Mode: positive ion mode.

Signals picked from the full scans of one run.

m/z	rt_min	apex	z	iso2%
369.208	7.66	1.8e4	1	-
385.181	7.66	5.7e3	-	-
437.197	7.66	5.3e3	-	-
247.167	7.66	5.0e3	-	-
149.082	7.66	4.2e3	-	-
295.241	7.66	3.1e3	-	-
167.991	7.66	2.9e3	-	-
506.361	7.66	6.3e3	1	-
109.075	7.66	2.9e3	-	-
588.436	7.67	3.8e3	-	-
498.449	7.68	1.1e4	1	-
574.381	7.68	5.8e3	1	-
259.242	7.68	5.7e3	-	-
362.244	7.68	3.4e3	-	-
414.268	7.68	3.0e3	-	-
689.401	7.68	2.7e3	-	-
728.563	7.68	1.2e4	-	-
361.234	7.68	1.2e4	-	-
546.485	7.68	1.1e4	1	-
794.591	7.68	1.0e4	-	-
792.582	7.68	8.1e3	-	-
796.590	7.68	8.0e3	-	-
666.480	7.68	7.4e3	1	-
189.163	7.68	7.2e3	-	-
161.131	7.68	6.8e3	-	-
722.508	7.68	6.0e3	-	-
749.520	7.68	5.6e3	-	-
793.558	7.68	5.3e3	-	-
878.579	7.68	5.1e3	-	-
360.219	7.68	5.0e3	-	-
575.502	7.68	3.6e3	-	-
303.216	7.68	3.4e3	-	-
578.515	7.68	3.4e3	-	-
165.127	7.68	3.2e3	-	-
443.219	7.68	2.9e3	-	-
898.549	7.68	2.9e3	-	-
335.165	7.69	1.8e4	-	-
802.531	7.69	1.6e4	-	-
700.488	7.69	1.6e4	1	-
876.567	7.69	1.2e4	1	-
836.609	7.69	1.1e4	1	-
723.495	7.69	1.1e4	-	-
808.867	7.69	1.0e4	-	-
742.548	7.69	8.6e3	-	-
824.553	7.69	8.2e3	-	-
175.147	7.69	7.3e3	-	-
697.518	7.69	7.1e3	-	-
344.240	7.69	6.9e3	1	-
639.387	7.69	6.2e3	1	-
393.196	7.69	5.7e3	-	-
707.375	7.69	5.6e3	-	-
147.117	7.69	5.5e3	-	-
149.131	7.69	5.4e3	-	-
725.830	7.69	5.2e3	-	-
163.148	7.69	5.0e3	-	-
207.173	7.69	4.5e3	-	-
803.516	7.69	4.2e3	-	-
745.477	7.69	3.9e3	-	-
614.450	7.69	3.8e3	-	-
783.069	7.69	3.8e3	-	-
105.070	7.69	3.5e3	-	-
165.123	7.69	3.4e3	-	-
119.085	7.69	3.3e3	-	-
826.555	7.69	3.1e3	-	-
816.582	7.69	3.1e3	-	-
91.054	7.69	3.1e3	-	-
280.098	7.69	2.9e3	-	-
334.160	7.69	2.9e3	-	-
813.556	7.69	2.7e3	-	-
325.211	7.69	1.8e4	1	-
740.544	7.69	1.3e4	-	-
872.534	7.69	8.2e3	1	-
301.075	7.69	8.0e3	-	-
770.495	7.69	5.5e3	-	-
193.159	7.69	5.0e3	-	-
733.579	7.69	4.4e3	-	-
641.373	7.69	3.6e3	1	-
818.596	7.69	3.2e3	-	-
844.527	7.69	2.9e3	-	-
461.187	7.69	2.8e3	-	-
565.313	7.70	6.7e3	-	-
341.160	7.70	5.4e3	-	-
846.527	7.70	5.1e3	1	101
414.275	7.70	3.2e3	-	-
844.522	7.70	3.1e3	-	-
797.511	7.70	2.8e3	-	-
341.304	7.70	1.2e4	1	-
626.395	7.70	4.8e3	-	-
583.325	7.71	1.0e4	1	-
266.254	7.71	4.4e3	-	-
623.315	7.71	1.9e4	-	-
247.241	7.71	8.5e3	1	-
645.297	7.71	5.1e3	-	-
379.278	7.71	4.2e3	-	-
604.536	7.71	3.7e3	-	-
401.284	7.71	3.4e3	-	-
414.269	7.71	3.1e3	-	-
441.252	7.71	3.0e3	-	-
494.317	7.72	8.6e3	-	-
358.307	7.72	6.0e3	-	-
407.315	7.72	1.7e4	1	-
429.298	7.72	1.5e4	1	-
713.443	7.72	4.9e3	-	-
401.277	7.72	3.3e3	-	-
133.063	7.73	3.5e3	-	-
909.535	7.73	3.1e3	-	-
363.270	7.73	2.9e3	-	-
353.265	7.73	1.4e4	-	-
415.235	7.73	1.1e4	1	-
185.115	7.73	9.1e3	-	-
239.237	7.73	6.1e3	-	-
350.258	7.73	4.7e3	2	-
205.633	7.73	4.2e3	2	-
733.555	7.74	6.0e3	-	-
399.258	7.74	3.7e3	-	-
533.387	7.74	1.1e4	-	-
624.318	7.75	5.1e3	-	-
354.279	7.76	6.7e3	-	-
166.105	7.76	4.6e3	-	-
747.595	7.77	6.0e3	-	-
723.509	7.77	4.5e3	-	-
769.577	7.77	3.5e3	-	-
460.272	7.77	2.8e3	-	-
427.304	7.77	6.8e3	-	-
162.102	7.77	2.9e3	-	-
492.343	7.78	1.7e4	-	-
533.343	7.78	1.5e4	-	-
548.303	7.78	4.9e3	1	-
369.339	7.79	1.3e4	1	-
554.319	7.79	1.3e4	1	-
217.104	7.79	7.0e3	-	-
728.568	7.79	6.0e3	-	-
889.521	7.79	5.9e3	1	24
796.512	7.79	4.3e3	-	-
510.589	7.79	4.2e3	-	-
281.212	7.79	3.3e3	-	-
230.141	7.79	2.8e3	-	-
895.580	7.79	2.8e3	1	-
210.127	7.79	9.8e3	-	-
280.098	7.79	4.4e3	-	-
281.216	7.79	3.9e3	-	-
555.318	7.79	3.4e3	-	-
284.226	7.79	3.3e3	-	-
104.106	7.80	9.8e3	-	-
229.142	7.80	7.0e3	-	-
428.335	7.80	5.5e3	1	-
534.390	7.80	3.7e3	-	-
515.314	7.80	3.7e3	-	-
590.357	7.80	3.5e3	-	-
504.351	7.80	3.0e3	-	-
584.473	7.80	2.6e3	-	-
538.486	7.80	6.2e3	-	-
516.386	7.80	3.4e3	-	-
747.605	7.81	5.4e3	-	-
387.180	7.81	4.7e3	-	-
375.228	7.82	1.4e4	-	-
438.505	7.82	2.9e3	-	-
909.541	7.82	2.7e3	-	-
247.241	7.82	1.6e4	1	-
441.249	7.82	7.5e3	1	25
337.105	7.82	3.8e3	-	-
362.237	7.82	3.4e3	-	-
558.353	7.83	1.9e4	1	-
540.446	7.83	3.2e3	-	-
414.271	7.83	3.1e3	-	-
395.350	7.83	2.9e3	-	-
580.336	7.83	2.7e3	-	-
484.472	7.83	1.0e4	1	-
559.365	7.83	5.2e3	-	-
580.330	7.83	3.3e3	-	-
518.359	7.83	3.2e3	-	-
719.575	7.84	4.0e3	-	-
600.399	7.84	1.1e4	1	-
351.226	7.85	1.7e4	1	-
165.990	7.85	1.0e4	-	-
236.073	7.85	5.2e3	-	-
670.419	7.85	3.0e3	-	-
290.254	7.85	2.7e3	-	-
345.208	7.85	6.1e3	1	-
419.214	7.85	3.4e3	-	-
742.547	7.86	4.8e3	-	-
457.351	7.86	2.7e3	-	-
748.525	7.87	1.0e4	-	-
371.099	7.87	8.4e3	1	20
355.069	7.87	6.5e3	1	-
796.618	7.87	4.3e3	-	-
445.335	7.87	3.9e3	-	-
559.129	7.87	1.1e4	1	33
194.153	7.88	1.7e4	1	-
236.070	7.88	5.3e3	-	-
69.994	7.88	4.3e3	-	-
248.055	7.88	3.5e3	-	-
718.550	7.88	8.1e3	-	-
893.555	7.88	7.4e3	-	-
229.139	7.88	6.7e3	-	-
282.277	7.88	3.8e3	-	-
100.956	7.89	6.7e3	-	-
794.582	7.89	5.5e3	-	-
280.095	7.89	4.3e3	-	-
89.507	7.89	3.2e3	-	-
284.910	7.89	3.1e3	-	-
460.273	7.89	3.0e3	-	-
91.504	7.89	1.6e4	-	-
99.513	7.89	1.1e4	-	-
167.986	7.89	4.6e3	-	-
872.538	7.89	4.0e3	-	-
895.565	7.89	2.7e3	-	-
533.387	7.90	1.2e4	-	-
733.579	7.90	4.2e3	-	-
865.508	7.90	2.8e3	-	-
597.518	7.90	7.0e3	1	-
280.098	7.90	3.9e3	-	-
799.542	7.91	5.2e3	-	-
100.510	7.91	5.0e3	-	-
894.560	7.91	4.0e3	-	-
867.541	7.91	1.6e4	1	9
709.491	7.91	4.2e3	1	-
883.501	7.91	3.0e3	-	-
526.483	7.91	2.9e3	-	-
478.328	7.92	4.8e3	-	-
91.008	7.92	3.3e3	-	-
895.581	7.92	3.2e3	-	-
384.309	7.92	3.1e3	-	-
428.333	7.93	6.8e3	-	-
406.264	7.93	5.4e3	-	-
218.151	7.93	3.9e3	-	-
163.097	7.93	3.6e3	-	-
166.105	7.93	5.5e3	-	-
915.542	7.93	3.2e3	-	-
460.269	7.93	2.8e3	-	-
98.961	7.94	1.6e4	-	-
140.996	7.94	1.4e4	-	-
328.321	7.94	1.1e4	-	-
143.958	7.94	9.3e3	-	-
261.130	7.94	6.5e3	-	-
562.383	7.94	2.6e3	-	-
271.158	7.94	2.6e3	-	-
184.985	7.95	1.6e4	1	-
247.167	7.95	3.8e3	-	-
890.534	7.95	3.7e3	1	-
217.104	7.95	7.7e3	-	-
145.954	7.95	4.4e3	-	-
445.332	7.95	3.8e3	-	-
329.269	7.95	3.4e3	-	-
354.285	7.96	6.7e3	-	-
472.362	7.96	5.9e3	-	-
230.138	7.96	2.8e3	-	-
904.475	7.96	2.6e3	-	-
667.560	7.96	6.0e3	1	-
604.437	7.96	4.2e3	-	-
550.280	7.96	3.1e3	-	-
515.356	7.96	3.1e3	-	-
322.346	7.97	1.2e4	1	-
236.073	7.97	6.0e3	-	-
770.496	7.97	5.1e3	-	-
882.491	7.97	4.3e3	-	-
476.348	7.97	2.9e3	-	-
638.249	7.97	2.8e3	-	-
473.299	7.98	1.4e4	1	-
494.763	7.98	1.2e4	-	-
516.572	7.98	8.9e3	-	-
186.981	7.98	6.0e3	-	-
604.430	7.98	3.9e3	-	-
825.478	7.98	3.5e3	-	-
554.297	7.98	3.2e3	-	-
536.406	7.98	2.0e4	-	-
558.388	7.98	7.0e3	1	-
340.356	7.98	4.6e3	-	-
796.618	7.99	3.6e3	-	-
611.535	7.99	1.3e4	1	-
422.300	7.99	3.2e3	-	-
718.548	8.00	9.6e3	-	-
111.020	8.00	5.1e3	-	-
280.099	8.01	9.6e3	-	-
393.210	8.01	7.9e3	-	-
366.373	8.01	6.1e3	-	-
241.881	8.01	5.8e3	-	-
382.314	8.01	3.8e3	-	-
159.028	8.01	3.8e3	-	-
184.073	8.01	2.1e4	-	-
389.197	8.01	2.1e4	1	39
377.242	8.01	1.9e4	1	-
733.555	8.01	5.8e3	-	-
770.583	8.01	5.8e3	-	-
236.070	8.01	5.8e3	-	-
387.197	8.01	5.1e3	-	-
371.224	8.01	2.7e3	-	-
760.863	8.02	1.6e4	1	-
478.363	8.02	9.6e3	1	-
564.337	8.02	8.3e3	1	-
678.505	8.02	7.2e3	-	-
475.316	8.02	4.9e3	1	-
719.574	8.02	4.5e3	1	-
520.608	8.02	4.1e3	-	-
471.328	8.02	3.4e3	-	-
466.532	8.02	3.3e3	-	-
499.315	8.02	3.0e3	-	-
562.418	8.02	7.7e3	-	-
734.583	8.02	7.0e3	1	-
772.611	8.02	6.7e3	-	-
280.095	8.02	3.7e3	-	-
321.316	8.02	3.1e3	-	-
496.604	8.02	3.0e3	-	-
540.338	8.03	1.0e4	1	-
747.597	8.03	6.7e3	-	-
422.299	8.03	3.6e3	-	-
190.110	8.03	2.7e3	-	-
540.532	8.03	1.8e4	1	8
522.387	8.04	1.5e4	-	-
261.130	8.04	6.2e3	-	-
190.107	8.04	2.8e3	-	-
165.113	8.05	3.4e3	-	-
247.167	8.06	3.6e3	-	-
692.518	8.06	3.2e3	-	-
330.280	8.06	3.1e3	-	-
523.397	8.06	2.9e3	-	-
544.370	8.06	6.3e3	-	-
744.561	8.07	2.1e4	1	-
569.383	8.07	3.6e3	-	-
337.105	8.08	3.1e3	-	-
104.106	8.08	6.1e3	-	-
894.554	8.08	2.7e3	-	-
586.420	8.09	2.0e4	1	-
889.523	8.09	8.7e3	1	-
796.592	8.09	6.2e3	-	-
742.529	8.09	6.2e3	-	-
372.290	8.09	5.9e3	1	-
393.219	8.09	5.2e3	-	-
414.270	8.09	2.9e3	-	-
553.317	8.09	2.8e3	-	-
767.544	8.09	1.2e4	-	-
713.443	8.09	5.4e3	-	-
750.533	8.09	3.9e3	-	-
437.188	8.09	3.6e3	-	-
597.336	8.10	2.6e3	-	-
248.055	8.10	3.4e3	-	-
731.525	8.11	4.7e3	-	-
428.335	8.12	3.0e3	-	-
588.433	8.13	3.2e3	1	-
218.151	8.13	3.1e3	-	-
568.371	8.13	1.7e4	1	-
625.546	8.13	8.3e3	-	-
625.391	8.14	2.0e4	1	-
798.539	8.14	1.9e4	-	-
339.182	8.14	1.4e4	1	35
450.291	8.14	8.4e3	-	-
770.496	8.14	7.2e3	1	31
339.285	8.14	7.1e3	-	-
824.553	8.14	6.8e3	-	-
846.535	8.14	5.6e3	-	-
803.516	8.14	4.2e3	-	-
795.618	8.14	4.2e3	-	-
818.595	8.14	3.7e3	-	-
349.182	8.14	3.7e3	-	-
896.528	8.14	3.1e3	1	-
797.512	8.14	3.0e3	-	-
610.414	8.14	2.8e3	-	-
808.867	8.14	1.8e4	-	-
380.208	8.14	1.8e4	1	38
856.575	8.14	1.7e4	1	15
872.536	8.14	1.4e4	1	-
802.533	8.14	1.4e4	-	-
413.266	8.14	1.4e4	1	-
794.592	8.14	1.4e4	-	-
820.520	8.14	1.3e4	1	40
783.070	8.14	1.3e4	-	-
681.573	8.14	1.2e4	1	10
796.586	8.14	1.2e4	-	-
814.567	8.14	1.1e4	1	-
836.611	8.14	1.1e4	1	-
876.567	8.14	1.1e4	1	-
745.478	8.14	8.3e3	-	-
725.830	8.14	8.1e3	-	-
764.541	8.14	7.1e3	1	-
714.504	8.14	7.0e3	1	-
749.523	8.14	6.2e3	-	-
247.241	8.14	6.0e3	-	-
846.532	8.14	5.8e3	-	-
283.261	8.14	5.8e3	-	-
780.831	8.14	5.0e3	-	-
816.579	8.14	4.6e3	-	-
670.421	8.14	4.3e3	1	-
878.578	8.14	4.1e3	1	27
567.365	8.14	3.9e3	-	-
630.444	8.14	3.8e3	1	-
599.500	8.14	3.8e3	1	-
337.178	8.14	3.6e3	1	-
327.224	8.14	3.3e3	-	-
667.481	8.14	3.0e3	1	-
792.562	8.15	1.6e4	1	-
700.488	8.15	1.5e4	-	-
790.558	8.15	1.1e4	-	-
835.597	8.15	7.6e3	-	-
378.206	8.15	6.3e3	-	-
898.554	8.15	3.9e3	-	-
840.596	8.15	2.8e3	-	-
651.561	8.15	8.0e3	1	-
848.537	8.15	6.6e3	1	-
220.023	8.15	5.0e3	-	-
721.467	8.15	2.7e3	-	-
